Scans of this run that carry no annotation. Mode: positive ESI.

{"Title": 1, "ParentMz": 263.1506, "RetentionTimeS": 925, "ms2": [[103.0558,0.181],[104.0539,0.104],[112.0820,0.165],[116.0692,0.216],[120.0808,1.000],[121.0828,0.160],[128.0526,0.107],[129.1002,0.097],[130.0513,0.145],[131.0495,0.107]]}

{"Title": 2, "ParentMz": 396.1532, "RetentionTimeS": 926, "ms2": [[110.0708,0.330],[120.0808,1.000],[129.1025,0.278],[136.0744,0.128],[141.0638,0.114],[143.0448,0.153],[166.0860,0.245],[167.0471,0.116],[185.0555,0.480],[200.0690,0.118]]}

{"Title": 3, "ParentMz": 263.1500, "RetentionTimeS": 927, "ms2": [[103.0543,0.209],[104.0533,0.352],[112.1140,0.103],[113.1058,0.139],[116.0742,0.253],[118.0640,0.117],[120.0807,1.000],[121.0825,0.132],[129.1031,0.150],[141.1040,0.128]]}

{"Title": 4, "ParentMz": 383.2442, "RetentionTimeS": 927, "ms2": [[110.0698,0.450],[120.0809,0.403],[127.0847,0.219],[129.1025,0.378],[155.0800,0.456],[199.1806,1.000],[209.1031,0.341],[215.1371,0.241],[231.1249,0.416],[284.1262,0.325]]}

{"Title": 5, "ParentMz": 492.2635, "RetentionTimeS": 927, "ms2": [[119.0817,0.686],[120.0818,0.342],[129.1032,0.342],[136.0754,0.192],[150.0582,0.264],[195.0742,0.361],[197.1291,0.217],[230.1135,1.000],[249.1577,0.209],[263.1399,0.205]]}

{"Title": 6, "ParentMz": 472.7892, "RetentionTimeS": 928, "ms2": [[129.1014,0.315],[132.1016,1.000],[173.0927,0.187],[201.0857,0.193],[227.1742,0.209],[229.1556,0.292],[231.1695,0.307],[243.1330,0.198],[249.1568,0.144],[357.6909,0.176]]}

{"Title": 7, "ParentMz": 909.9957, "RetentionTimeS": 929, "ms2": [[215.1394,1.000],[216.1444,0.154],[316.1891,0.088],[342.1279,0.112],[413.1682,0.185],[431.1787,0.471],[432.1787,0.139],[573.3273,0.105],[599.2571,0.082],[670.3060,0.170]]}

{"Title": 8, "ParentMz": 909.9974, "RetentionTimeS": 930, "ms2": [[215.1388,1.000],[216.1401,0.164],[316.1888,0.170],[413.1657,0.180],[431.1766,0.362],[432.1771,0.152],[444.2795,0.085],[670.3049,0.123],[671.3130,0.120],[741.4144,0.115]]}

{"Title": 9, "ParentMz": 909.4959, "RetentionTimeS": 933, "ms2": [[215.1378,1.000],[216.1442,0.131],[316.1946,0.173],[356.0950,0.112],[408.2245,0.080],[414.1576,0.080],[431.1782,0.368],[444.2870,0.093],[500.2470,0.096],[670.3047,0.176]]}

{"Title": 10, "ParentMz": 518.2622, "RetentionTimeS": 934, "ms2": [[118.0871,0.183],[120.0813,0.114],[145.0597,0.135],[173.0565,0.202],[183.1126,0.500],[226.1201,0.131],[229.1180,1.000],[244.1296,0.266],[247.1288,0.146],[272.1250,0.426]]}

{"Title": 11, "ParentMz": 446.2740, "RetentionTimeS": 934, "ms2": [[120.0817,0.254],[143.0814,0.261],[171.0757,0.342],[173.1284,0.328],[181.0597,0.174],[183.1117,0.217],[188.1029,0.434],[198.0868,1.000],[201.1224,0.208],[216.0981,0.414]]}

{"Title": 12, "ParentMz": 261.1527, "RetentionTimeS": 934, "ms2": [[103.0533,0.158],[110.0229,0.106],[110.0745,0.106],[116.0710,0.268],[120.0815,1.000],[121.0809,0.121],[131.0462,0.102],[132.1060,0.151],[142.0459,0.174],[146.0191,0.102]]}

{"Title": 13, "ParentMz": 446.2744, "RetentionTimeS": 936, "ms2": [[129.1030,0.655],[143.0810,0.522],[171.0766,0.528],[173.1282,0.848],[183.1124,0.458],[188.1017,0.777],[198.0864,1.000],[201.1269,0.494],[216.0976,0.664],[269.1618,0.497]]}

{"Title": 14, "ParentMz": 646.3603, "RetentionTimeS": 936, "ms2": [[225.1209,0.381],[226.1193,0.372],[231.1712,0.460],[252.1009,0.352],[269.1239,0.669],[270.1080,0.381],[273.1186,0.464],[381.1372,0.711],[399.1518,1.000],[416.1780,0.711]]}

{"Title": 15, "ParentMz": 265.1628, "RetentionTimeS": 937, "ms2": [[93.0688,0.063],[103.0532,0.156],[110.0709,0.127],[120.0818,1.000],[121.0844,0.125],[127.0527,0.089],[149.0575,0.069],[166.0846,0.084],[197.0805,0.071],[257.0571,0.084]]}

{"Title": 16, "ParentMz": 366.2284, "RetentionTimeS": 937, "ms2": [[120.0810,0.383],[129.1022,0.954],[136.0757,0.259],[166.0870,0.119],[173.1280,1.000],[174.1323,0.220],[186.1239,0.582],[201.1233,0.203],[217.1174,0.186],[301.1491,0.134]]}

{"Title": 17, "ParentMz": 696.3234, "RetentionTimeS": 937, "ms2": [[169.0970,0.277],[216.0984,0.277],[229.1555,0.181],[300.1369,0.443],[301.1364,0.121],[313.1218,0.327],[366.1771,0.154],[384.1884,0.300],[439.2257,0.125],[481.2115,1.000]]}

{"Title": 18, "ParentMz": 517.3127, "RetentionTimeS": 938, "ms2": [[173.1299,0.150],[186.0878,0.280],[201.1231,0.333],[229.1193,0.209],[269.1219,0.546],[287.1339,1.000],[358.2097,0.186],[368.1927,0.598],[369.1949,0.159],[386.2031,0.521]]}

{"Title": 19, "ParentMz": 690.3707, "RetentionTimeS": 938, "ms2": [[185.0904,0.162],[185.1287,0.175],[233.0955,0.108],[251.1048,0.151],[256.1634,0.101],[399.1689,0.124],[417.1817,0.146],[435.1905,1.000],[436.1939,0.323],[506.2253,0.228]]}

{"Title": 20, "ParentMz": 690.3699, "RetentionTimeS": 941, "ms2": [[185.0921,0.149],[185.1291,0.149],[251.1063,0.150],[256.1656,0.093],[268.1278,0.159],[286.1405,0.144],[435.1905,1.000],[436.1937,0.184],[437.1889,0.095],[506.2267,0.204]]}

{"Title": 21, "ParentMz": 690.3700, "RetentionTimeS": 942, "ms2": [[185.0923,0.121],[185.1294,0.128],[233.0952,0.098],[251.1061,0.144],[256.1661,0.103],[268.1293,0.115],[286.1396,0.153],[435.1914,1.000],[436.1928,0.190],[506.2283,0.143]]}

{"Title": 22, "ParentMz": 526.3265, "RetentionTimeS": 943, "ms2": [[120.0802,0.176],[129.1004,0.077],[136.0755,0.129],[166.0856,0.084],[187.1076,1.000],[188.1107,0.094],[189.1133,0.071],[201.1240,0.084],[229.1178,0.098],[281.1156,0.070]]}

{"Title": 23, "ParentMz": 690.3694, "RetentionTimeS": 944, "ms2": [[185.1284,0.218],[233.0954,0.129],[251.1061,0.172],[268.1318,0.148],[286.1389,0.146],[387.2241,0.185],[435.1902,1.000],[436.1911,0.243],[437.1900,0.137],[506.2276,0.230]]}

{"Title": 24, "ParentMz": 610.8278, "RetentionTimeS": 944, "ms2": [[136.0752,0.572],[147.0756,0.253],[150.0574,0.267],[166.0845,0.142],[187.1058,0.169],[201.1237,0.171],[215.1375,0.128],[234.1089,0.518],[313.1205,1.000],[609.3245,0.271]]}

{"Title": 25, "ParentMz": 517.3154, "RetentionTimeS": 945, "ms2": [[120.0838,0.095],[129.1028,0.115],[173.1292,0.165],[186.0881,0.190],[201.1228,0.200],[269.1245,0.307],[287.1364,0.194],[291.1446,1.000],[292.1482,0.174],[368.1926,0.103]]}

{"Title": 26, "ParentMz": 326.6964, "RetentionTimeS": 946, "ms2": [[110.0703,0.177],[116.0691,0.212],[120.0813,1.000],[129.1021,0.513],[136.0762,0.195],[147.1145,0.203],[166.0874,0.277],[171.1072,0.180],[229.1541,0.448],[238.1184,0.159]]}

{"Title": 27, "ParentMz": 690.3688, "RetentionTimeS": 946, "ms2": [[185.0914,0.145],[185.1280,0.186],[199.1079,0.159],[243.1346,0.163],[387.2204,0.360],[435.1898,1.000],[436.1961,0.203],[437.1936,0.174],[474.2546,0.153],[506.2341,0.155]]}

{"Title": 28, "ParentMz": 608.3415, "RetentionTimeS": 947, "ms2": [[147.0763,0.311],[159.0928,0.109],[173.1280,0.224],[201.1247,0.162],[217.0823,0.135],[234.1080,1.000],[313.1196,0.267],[315.1810,0.101],[387.2043,0.166],[430.2280,0.101]]}

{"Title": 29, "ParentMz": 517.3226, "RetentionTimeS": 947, "ms2": [[110.0712,0.043],[120.0802,0.120],[129.1037,0.039],[136.0773,0.050],[201.1236,0.047],[229.1171,0.033],[269.1230,0.032],[291.1450,1.000],[292.1473,0.175],[293.1490,0.038]]}

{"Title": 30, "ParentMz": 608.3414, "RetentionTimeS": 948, "ms2": [[120.0801,0.122],[130.0508,0.108],[147.0768,0.294],[159.0935,0.193],[173.1300,0.233],[199.1815,0.147],[217.0826,0.179],[234.1075,1.000],[235.1116,0.173],[387.2017,0.114]]}

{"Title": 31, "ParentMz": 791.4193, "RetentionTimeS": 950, "ms2": [[173.0933,0.061],[286.1415,0.063],[286.1762,0.234],[357.2121,0.224],[417.1771,0.056],[435.1899,1.000],[436.1958,0.264],[437.1891,0.087],[454.2732,0.043],[506.2281,0.103]]}

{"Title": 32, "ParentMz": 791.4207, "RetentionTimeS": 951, "ms2": [[173.0926,0.045],[185.0915,0.045],[286.1412,0.048],[286.1765,0.125],[357.2122,0.179],[435.1910,1.000],[436.1920,0.201],[437.1898,0.079],[506.2270,0.112],[507.2296,0.044]]}

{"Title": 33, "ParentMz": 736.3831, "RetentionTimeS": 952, "ms2": [[129.1027,1.000],[226.1203,0.195],[240.1339,0.329],[244.1289,0.313],[279.1374,0.247],[294.1815,0.279],[313.0587,0.305],[323.1721,0.219],[356.1019,0.195],[719.3245,0.169]]}

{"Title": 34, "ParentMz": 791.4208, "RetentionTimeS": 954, "ms2": [[251.1055,0.064],[268.1284,0.038],[286.1763,0.159],[357.2122,0.146],[358.2168,0.046],[435.1909,1.000],[436.1920,0.233],[437.1911,0.096],[506.2271,0.180],[642.3443,0.039]]}

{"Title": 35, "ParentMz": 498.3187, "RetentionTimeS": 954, "ms2": [[120.0806,0.298],[129.1021,0.329],[136.0771,0.576],[209.0909,0.294],[231.1717,0.367],[240.1440,0.489],[251.1122,0.312],[268.1396,1.000],[336.2033,0.410],[399.2343,0.878]]}

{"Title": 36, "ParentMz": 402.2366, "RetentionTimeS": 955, "ms2": [[129.1038,0.160],[143.1167,0.283],[171.1119,0.207],[173.1285,1.000],[174.1317,0.117],[201.1239,0.344],[203.1382,0.146],[215.1394,0.108],[233.1497,0.228],[254.1590,0.137]]}

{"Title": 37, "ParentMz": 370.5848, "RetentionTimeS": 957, "ms2": [[129.1018,0.553],[130.0855,0.245],[147.1122,0.396],[155.0810,0.374],[218.1505,0.537],[242.1975,0.382],[270.1925,0.777],[284.1242,0.916],[300.1581,0.296],[355.2815,1.000]]}

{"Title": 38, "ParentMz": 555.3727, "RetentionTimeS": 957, "ms2": [[120.0807,0.424],[129.1034,0.788],[136.0750,0.581],[147.1121,1.000],[201.1232,0.414],[218.1486,0.635],[229.1551,0.453],[272.1216,0.714],[281.1474,0.734],[331.2375,0.512]]}

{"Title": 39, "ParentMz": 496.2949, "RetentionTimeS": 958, "ms2": [[129.1020,0.464],[132.1013,0.854],[157.0972,1.000],[173.0560,0.267],[187.1439,0.299],[215.1388,0.501],[233.1494,0.979],[234.1539,0.294],[272.1241,0.326],[302.0980,0.652]]}

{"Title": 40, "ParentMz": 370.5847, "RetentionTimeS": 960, "ms2": [[129.1023,0.658],[130.0874,0.359],[147.1125,0.320],[155.0826,0.415],[242.1971,0.417],[270.1916,0.672],[284.1232,0.961],[300.1547,0.314],[355.2820,1.000],[356.2832,0.328]]}

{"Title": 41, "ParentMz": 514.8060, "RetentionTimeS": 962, "ms2": [[120.0796,0.515],[132.1009,0.269],[166.0864,0.313],[201.1241,0.358],[215.1380,1.000],[229.1189,0.459],[229.1558,0.485],[240.1354,0.272],[243.1336,0.735],[357.1767,0.347]]}

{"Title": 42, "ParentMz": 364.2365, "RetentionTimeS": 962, "ms2": [[110.0716,0.512],[120.0807,0.263],[127.0878,0.304],[129.1020,0.976],[156.0772,0.683],[183.1450,0.249],[199.1809,1.000],[215.1395,0.399],[217.1263,0.283],[284.1232,0.375]]}

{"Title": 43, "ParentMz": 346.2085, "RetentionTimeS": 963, "ms2": [[120.0797,0.191],[127.0870,0.215],[141.1018,0.231],[142.0860,0.545],[143.0919,0.128],[156.1033,0.335],[184.0982,0.130],[187.1073,1.000],[201.1227,0.858],[202.1250,0.245]]}

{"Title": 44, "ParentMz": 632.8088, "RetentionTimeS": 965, "ms2": [[201.1240,0.099],[279.1333,1.000],[280.1366,0.242],[371.1951,0.202],[394.1588,0.142],[395.1609,0.088],[398.1628,0.116],[415.1941,0.272],[514.2618,0.160],[556.2670,0.108]]}

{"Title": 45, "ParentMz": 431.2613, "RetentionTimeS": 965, "ms2": [[101.0711,0.285],[118.0873,0.356],[120.0809,0.810],[129.1026,0.626],[157.1330,0.795],[183.1126,0.427],[187.1436,0.496],[201.1225,0.312],[215.1391,1.000],[229.1169,0.516]]}

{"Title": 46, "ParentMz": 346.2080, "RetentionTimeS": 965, "ms2": [[120.0808,0.135],[124.0739,0.117],[127.0866,0.180],[141.1045,0.392],[142.0865,0.444],[156.1021,0.269],[169.0974,0.125],[170.0800,0.147],[187.1075,1.000],[201.1231,0.534]]}

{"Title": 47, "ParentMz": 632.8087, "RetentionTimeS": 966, "ms2": [[217.1197,0.150],[272.1217,0.167],[279.1344,1.000],[280.1389,0.240],[371.1945,0.190],[394.1592,0.172],[398.1696,0.158],[415.1933,0.318],[497.2347,0.124],[514.2607,0.549]]}

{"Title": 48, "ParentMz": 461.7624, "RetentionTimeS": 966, "ms2": [[129.1018,0.340],[169.1331,0.343],[187.1437,0.323],[201.1233,0.448],[215.1387,0.713],[229.1185,1.000],[231.1143,0.542],[233.1497,0.934],[330.1664,0.528],[332.6961,0.329]]}

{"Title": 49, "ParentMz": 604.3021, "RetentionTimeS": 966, "ms2": [[118.0866,0.145],[129.1031,0.113],[201.1239,0.723],[202.1273,0.150],[215.1378,0.188],[229.1198,1.000],[229.1548,0.121],[241.0822,0.165],[259.0927,0.345],[358.1586,0.322]]}

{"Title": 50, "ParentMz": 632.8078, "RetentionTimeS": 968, "ms2": [[279.1330,0.933],[280.1377,0.364],[287.1345,0.364],[345.2108,0.364],[371.1911,0.352],[394.1609,0.418],[398.1694,0.448],[415.1914,1.000],[497.2399,0.347],[514.2596,0.987]]}

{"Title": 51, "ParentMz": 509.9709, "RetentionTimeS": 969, "ms2": [[120.0827,0.263],[129.1021,1.000],[186.1234,0.365],[201.1238,0.251],[226.1183,0.295],[229.1183,0.472],[229.1532,0.230],[263.1433,0.312],[281.1541,0.370],[283.1298,0.291]]}

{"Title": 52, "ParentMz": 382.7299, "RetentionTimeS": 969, "ms2": [[102.0555,0.295],[129.1022,1.000],[186.1240,0.471],[209.0920,0.185],[215.1362,0.255],[226.1198,0.283],[229.1554,0.297],[235.1079,0.211],[243.1418,0.199],[271.1520,0.398]]}

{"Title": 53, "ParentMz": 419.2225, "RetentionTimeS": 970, "ms2": [[113.0709,0.202],[114.0549,0.468],[120.0809,0.851],[143.1176,0.153],[166.0863,1.000],[172.0722,0.147],[187.1440,0.698],[215.1397,0.248],[229.1171,0.138],[306.1462,0.163]]}

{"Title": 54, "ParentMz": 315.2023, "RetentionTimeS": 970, "ms2": [[113.0723,0.233],[116.0700,0.355],[120.0810,0.298],[129.1026,0.309],[159.0945,0.187],[185.1027,0.454],[195.1130,0.267],[197.1279,0.332],[237.1329,0.450],[254.1611,1.000]]}

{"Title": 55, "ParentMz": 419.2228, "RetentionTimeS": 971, "ms2": [[113.0708,0.215],[114.0557,0.392],[120.0809,0.774],[143.1187,0.139],[166.0862,1.000],[167.0896,0.143],[172.0715,0.204],[187.1438,0.873],[215.1386,0.320],[300.1297,0.145]]}

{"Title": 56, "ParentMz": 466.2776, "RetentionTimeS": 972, "ms2": [[129.1024,0.760],[132.0997,0.469],[136.0767,0.438],[157.1344,0.435],[159.0910,1.000],[170.0592,0.397],[190.0677,0.438],[240.1337,0.575],[263.1391,0.641],[272.1582,0.380]]}

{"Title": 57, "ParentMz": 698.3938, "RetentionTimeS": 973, "ms2": [[127.0862,0.346],[155.0820,1.000],[229.1545,0.360],[252.1353,0.927],[323.2079,0.624],[351.2019,0.701],[438.2339,0.250],[468.2434,0.356],[567.2754,0.375],[696.3911,0.255]]}

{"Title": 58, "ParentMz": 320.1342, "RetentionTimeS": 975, "ms2": [[110.0733,0.172],[120.0806,0.188],[129.1036,0.143],[130.0651,0.618],[132.0799,0.139],[146.0600,0.448],[147.0618,0.135],[159.0915,0.349],[188.0700,1.000],[189.0750,0.327]]}

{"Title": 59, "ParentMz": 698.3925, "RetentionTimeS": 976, "ms2": [[127.0867,0.447],[155.0811,0.490],[252.1331,1.000],[323.2061,0.654],[324.2107,0.356],[351.2037,0.875],[352.2050,0.243],[438.2350,0.302],[544.2965,0.275],[567.2772,0.277]]}

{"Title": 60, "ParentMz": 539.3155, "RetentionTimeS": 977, "ms2": [[110.0704,0.193],[132.1015,1.000],[173.1272,0.189],[197.1282,0.274],[201.1229,0.249],[216.0973,0.323],[244.0916,0.229],[245.1861,0.372],[331.1680,0.204],[342.1938,0.276]]}

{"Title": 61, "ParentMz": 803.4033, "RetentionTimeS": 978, "ms2": [[415.2552,1.000],[424.2181,0.342],[442.2271,0.353],[472.2767,0.317],[559.3063,0.477],[573.2134,0.259],[668.2886,0.720],[669.2888,0.385],[686.3008,0.435],[687.3030,0.238]]}

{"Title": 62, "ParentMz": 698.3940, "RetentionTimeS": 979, "ms2": [[127.0869,0.249],[155.0809,1.000],[252.1325,0.896],[313.0603,0.382],[323.2069,0.861],[351.2019,0.659],[358.1717,0.373],[438.2324,0.306],[544.2973,0.303],[567.2773,0.373]]}

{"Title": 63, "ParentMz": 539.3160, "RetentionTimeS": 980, "ms2": [[132.1015,1.000],[197.1276,0.136],[216.0975,0.209],[244.0929,0.235],[245.1856,0.392],[306.6760,0.156],[310.2118,0.138],[342.1953,0.173],[401.7075,0.135],[467.2534,0.132]]}

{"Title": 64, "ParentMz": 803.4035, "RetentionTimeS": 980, "ms2": [[415.2556,1.000],[416.2567,0.180],[472.2769,0.369],[555.2029,0.191],[559.3069,0.272],[573.2156,0.214],[668.2875,0.503],[669.2888,0.230],[686.2985,0.377],[687.3005,0.181]]}

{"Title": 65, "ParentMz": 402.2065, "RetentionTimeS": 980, "ms2": [[118.0865,1.000],[120.0801,0.465],[132.1012,0.406],[167.0820,0.508],[173.1288,0.890],[201.1245,0.457],[224.1023,0.500],[242.1095,0.523],[245.0783,0.476],[311.1352,0.547]]}

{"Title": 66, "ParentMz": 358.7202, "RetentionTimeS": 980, "ms2": [[116.0706,0.113],[120.0793,0.114],[128.1051,0.164],[173.1279,1.000],[174.1322,0.132],[185.1008,0.125],[201.1251,0.174],[210.0218,0.164],[237.1341,0.174],[254.1612,0.331]]}

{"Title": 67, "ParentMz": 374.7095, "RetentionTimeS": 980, "ms2": [[120.0814,0.578],[129.1027,0.761],[181.0603,0.329],[185.0909,0.298],[197.1276,0.265],[213.0903,0.215],[215.1361,0.239],[217.0828,0.399],[229.1535,1.000],[263.1387,0.217]]}

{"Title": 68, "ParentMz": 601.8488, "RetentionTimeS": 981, "ms2": [[132.1016,0.197],[136.0766,0.743],[215.1369,0.129],[229.1512,0.206],[260.1583,0.147],[295.1661,1.000],[296.1701,0.233],[405.2155,0.308],[491.2872,0.308],[599.3416,0.159]]}

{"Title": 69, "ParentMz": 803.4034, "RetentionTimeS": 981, "ms2": [[415.2535,1.000],[424.2181,0.247],[472.2764,0.598],[486.1828,0.229],[559.3092,0.484],[573.2156,0.306],[650.2747,0.219],[668.2892,0.854],[669.2889,0.358],[686.2983,0.606]]}

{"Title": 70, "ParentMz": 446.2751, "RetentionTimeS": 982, "ms2": [[129.1025,0.330],[136.0750,0.321],[155.1175,0.587],[173.1293,1.000],[184.0716,0.919],[201.1236,0.909],[202.0809,0.717],[229.1546,0.374],[245.1849,0.349],[269.1601,0.446]]}

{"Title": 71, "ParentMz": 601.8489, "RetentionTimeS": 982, "ms2": [[129.1039,0.229],[136.0759,0.989],[187.1446,0.237],[215.1396,0.244],[229.1544,0.478],[260.1608,0.233],[295.1645,1.000],[313.0620,0.304],[383.2245,0.297],[491.2843,0.478]]}

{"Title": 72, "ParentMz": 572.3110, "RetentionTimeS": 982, "ms2": [[129.1015,0.054],[215.1371,0.040],[217.0810,0.072],[227.0647,0.096],[229.1545,1.000],[230.1574,0.151],[245.0760,0.218],[246.0782,0.051],[258.1074,0.045],[313.0578,0.054]]}

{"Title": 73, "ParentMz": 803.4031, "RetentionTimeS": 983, "ms2": [[415.2533,0.999],[424.2198,0.228],[442.2309,0.208],[472.2770,0.522],[559.3087,0.635],[560.3116,0.250],[573.2141,0.284],[668.2902,1.000],[669.2871,0.296],[686.2959,0.467]]}

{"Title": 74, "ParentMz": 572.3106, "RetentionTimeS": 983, "ms2": [[129.1016,0.044],[183.1486,0.037],[210.0211,0.039],[217.0809,0.047],[227.0662,0.091],[229.1547,1.000],[230.1573,0.148],[240.0965,0.038],[245.0772,0.288],[313.0591,0.064]]}

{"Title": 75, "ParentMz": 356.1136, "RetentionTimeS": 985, "ms2": [[125.0041,0.163],[126.0125,1.000],[127.0202,0.453],[166.0313,0.389],[182.0266,0.127],[183.0345,0.571],[209.0138,0.581],[209.0478,0.182],[210.0202,0.499],[227.0259,0.150]]}

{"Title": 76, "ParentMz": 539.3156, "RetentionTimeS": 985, "ms2": [[132.1023,1.000],[199.0715,0.196],[201.1198,0.171],[216.0977,0.154],[227.1772,0.185],[242.1526,0.171],[243.1391,0.171],[245.0766,0.218],[245.1868,0.160],[313.0601,0.554]]}

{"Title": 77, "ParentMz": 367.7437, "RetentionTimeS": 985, "ms2": [[110.0705,0.193],[132.1016,0.133],[157.1334,0.692],[162.1014,0.096],[166.0631,0.151],[185.1280,0.187],[209.1030,0.131],[235.1193,1.000],[236.1217,0.162],[306.1548,0.268]]}

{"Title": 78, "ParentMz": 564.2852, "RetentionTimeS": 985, "ms2": [[120.0799,0.365],[166.0860,0.782],[217.0821,0.693],[237.1165,0.386],[243.1357,0.449],[245.0755,0.836],[313.0601,1.000],[346.1231,0.479],[356.1021,0.613],[520.2778,0.668]]}

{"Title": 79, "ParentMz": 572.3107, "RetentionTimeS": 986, "ms2": [[129.1010,0.094],[200.1395,0.049],[201.1214,0.056],[213.0826,0.050],[217.0830,0.048],[227.0656,0.089],[229.1544,1.000],[230.1592,0.155],[245.0785,0.272],[313.0594,0.140]]}

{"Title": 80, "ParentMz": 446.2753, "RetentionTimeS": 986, "ms2": [[120.0795,0.421],[173.1286,0.584],[183.0367,0.393],[209.0144,0.871],[210.0204,1.000],[227.0219,0.318],[229.1546,0.426],[232.0018,0.568],[292.0467,0.439],[313.0593,0.907]]}

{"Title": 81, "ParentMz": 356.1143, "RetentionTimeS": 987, "ms2": [[125.0034,0.197],[126.0117,1.000],[127.0204,0.399],[166.0306,0.411],[182.0260,0.129],[183.0337,0.706],[209.0120,0.530],[209.0491,0.145],[210.0196,0.594],[227.0250,0.148]]}

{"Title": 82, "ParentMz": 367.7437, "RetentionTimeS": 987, "ms2": [[110.0711,0.145],[132.1011,0.135],[157.1333,0.802],[159.0919,0.242],[166.0620,0.180],[207.1227,0.151],[209.1041,0.252],[235.1181,1.000],[236.1206,0.215],[306.1570,0.459]]}

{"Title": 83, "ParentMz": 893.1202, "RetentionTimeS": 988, "ms2": [[313.0607,0.246],[314.0628,0.057],[356.1020,0.397],[357.1067,0.100],[378.0846,1.000],[379.0880,0.102],[380.0811,0.057],[457.2406,0.070],[458.0399,0.208],[459.2830,0.043]]}

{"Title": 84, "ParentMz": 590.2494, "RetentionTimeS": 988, "ms2": [[132.1031,0.266],[158.0459,0.484],[201.1223,0.302],[203.0659,0.395],[210.0204,0.402],[215.1374,0.262],[231.0606,0.818],[273.0723,0.533],[313.0604,1.000],[388.0995,0.397]]}

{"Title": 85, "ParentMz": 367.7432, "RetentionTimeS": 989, "ms2": [[110.0711,0.209],[132.1001,0.166],[157.1336,0.901],[159.0920,0.304],[166.0597,0.309],[207.1221,0.207],[209.1044,0.166],[235.1182,1.000],[236.1222,0.143],[306.1532,0.533]]}

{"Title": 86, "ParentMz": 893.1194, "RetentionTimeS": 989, "ms2": [[292.0456,0.038],[313.0592,0.213],[356.1020,0.406],[357.1036,0.086],[378.0846,1.000],[379.0838,0.168],[380.0840,0.078],[457.2385,0.129],[458.0389,0.207],[461.2616,0.039]]}

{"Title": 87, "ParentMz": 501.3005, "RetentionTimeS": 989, "ms2": [[110.0720,0.264],[120.0822,0.242],[132.1017,1.000],[197.1268,0.303],[210.0190,0.235],[215.1370,0.264],[243.1356,0.274],[245.1827,0.371],[313.0605,0.384],[325.1846,0.213]]}

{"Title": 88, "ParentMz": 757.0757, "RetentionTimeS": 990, "ms2": [[185.1644,0.742],[213.1601,1.000],[300.1889,0.271],[313.0583,0.640],[344.1849,0.169],[356.1017,0.615],[357.1024,0.328],[414.2361,0.172],[436.0582,0.309],[515.2820,0.210]]}

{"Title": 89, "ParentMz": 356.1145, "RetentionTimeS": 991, "ms2": [[116.0688,0.264],[120.0799,0.514],[126.0129,1.000],[127.0188,0.593],[153.0229,0.211],[166.0316,0.286],[182.0246,0.229],[183.0325,0.604],[209.0113,0.636],[210.0207,0.593]]}

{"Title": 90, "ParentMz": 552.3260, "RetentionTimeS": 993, "ms2": [[132.1030,0.274],[143.1180,0.685],[171.1128,1.000],[201.1225,0.228],[245.1857,0.556],[267.1319,0.310],[371.1915,0.353],[401.7096,0.279],[467.2555,0.627],[467.7594,0.292]]}

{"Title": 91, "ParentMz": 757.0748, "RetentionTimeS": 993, "ms2": [[185.1643,0.627],[186.1669,0.146],[213.1589,1.000],[214.1611,0.152],[300.1901,0.242],[330.1747,0.092],[339.2029,0.123],[356.0979,0.188],[378.0852,0.096],[515.2803,0.148]]}

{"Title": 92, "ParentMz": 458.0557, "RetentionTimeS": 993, "ms2": [[120.0821,0.126],[129.1014,0.213],[130.0659,0.172],[132.1033,0.117],[159.0919,0.124],[232.0023,1.000],[233.0061,0.136],[249.0036,0.265],[292.0479,0.621],[378.0857,0.138]]}

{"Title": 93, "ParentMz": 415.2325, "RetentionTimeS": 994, "ms2": [[120.0657,0.329],[132.1000,0.401],[133.0853,0.531],[173.0914,1.000],[187.1072,0.441],[189.1240,0.438],[191.1026,0.568],[201.1225,0.438],[228.1341,0.534],[229.1534,0.413]]}

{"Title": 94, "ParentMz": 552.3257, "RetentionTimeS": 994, "ms2": [[120.0825,0.373],[132.1016,0.379],[143.1194,0.817],[171.1111,1.000],[189.0865,0.322],[245.1857,0.698],[267.1340,0.408],[371.1952,0.363],[401.7074,0.389],[467.2570,0.820]]}

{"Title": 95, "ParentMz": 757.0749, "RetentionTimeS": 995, "ms2": [[185.1646,0.534],[203.1038,0.161],[213.1591,1.000],[214.1668,0.171],[300.1926,0.232],[313.0640,0.164],[356.0978,0.134],[436.0626,0.131],[457.2031,0.188],[459.2394,0.138]]}

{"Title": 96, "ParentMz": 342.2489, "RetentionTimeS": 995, "ms2": [[110.0748,0.172],[112.0921,0.151],[120.0799,0.397],[132.1019,0.132],[183.1449,0.123],[201.1241,0.120],[217.0822,0.129],[229.1536,1.000],[255.1090,0.274],[272.1333,0.228]]}

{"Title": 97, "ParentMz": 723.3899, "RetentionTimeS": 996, "ms2": [[136.0743,0.095],[185.1649,0.963],[186.1688,0.101],[213.1607,1.000],[214.1631,0.196],[215.1366,0.225],[300.1913,0.156],[301.1910,0.105],[409.1725,0.095],[515.2852,0.128]]}

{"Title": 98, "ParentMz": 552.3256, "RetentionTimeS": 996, "ms2": [[132.1010,0.528],[171.1134,0.464],[189.0861,0.577],[201.1239,0.589],[245.1895,0.690],[267.1346,0.906],[288.1545,0.419],[318.1422,0.407],[354.1636,1.000],[371.1895,0.815]]}

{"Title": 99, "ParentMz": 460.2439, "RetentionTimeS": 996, "ms2": [[120.0830,0.382],[201.1222,0.438],[217.0810,1.000],[229.1183,0.719],[233.1148,0.309],[245.1866,0.506],[247.1288,0.430],[283.1747,0.309],[311.1717,0.452],[378.0836,0.447]]}

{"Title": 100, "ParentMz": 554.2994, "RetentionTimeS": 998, "ms2": [[120.0809,0.199],[161.0917,0.209],[166.0860,0.364],[173.1280,1.000],[189.0873,0.526],[201.1229,0.529],[267.1344,0.316],[270.1443,0.213],[318.1457,0.300],[336.1537,0.194]]}

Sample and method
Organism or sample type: Homo sapiens
Acquired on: maXis
Material: sputum
Clinical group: cystic fibrosis
Method: maXis instrument, HPLC
Study: CF sputum HPLC CF v non-CF maxis
